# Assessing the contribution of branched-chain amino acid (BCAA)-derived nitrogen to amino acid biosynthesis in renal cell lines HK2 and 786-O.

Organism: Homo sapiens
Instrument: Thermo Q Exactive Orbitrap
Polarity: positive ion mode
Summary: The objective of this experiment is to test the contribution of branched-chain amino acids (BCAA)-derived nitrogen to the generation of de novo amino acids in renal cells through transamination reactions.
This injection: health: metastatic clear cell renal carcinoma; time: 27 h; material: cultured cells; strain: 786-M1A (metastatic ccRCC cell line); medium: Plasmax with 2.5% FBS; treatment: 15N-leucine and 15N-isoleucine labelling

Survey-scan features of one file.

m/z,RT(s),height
128.912,1045,7.3e5
310.206,1045,7.2e5
227.124,1045,4.5e5
480.820,1045,2.5e5
334.864,1045,2.4e5
213.109,1045,2.4e5
213.145,1045,2.2e5
586.783,1045,2.1e5
352.874,1045,1.9e5
312.906,1045,1.7e5
201.109,1045,1.6e5
286.927,1045,9.8e4
234.927,1047,6.1e5
128.971,1047,5.3e5
414.848,1047,4.9e5
546.791,1047,4.1e5
274.921,1047,4.1e5
112.112,1047,3.3e5
128.930,1047,3.1e5
705.836,1047,3.0e5
292.907,1047,2.8e5
554.812,1047,1.9e5
235.014,1047,1.7e5
616.812,1047,1.4e5
418.845,1047,9.3e4
136.075,1048,8.5e5
374.856,1048,8.0e5
274.893,1048,5.8e5
302.904,1048,3.7e5
316.919,1048,3.6e5
266.896,1048,3.3e5
686.329,1048,2.9e5
656.800,1048,2.3e5
235.017,1048,1.9e5
234.942,1048,1.4e5
102.974,1049,1.0e6
157.083,1049,1.0e6
234.929,1049,8.9e5
381.902,1049,6.6e5
698.763,1049,6.6e5
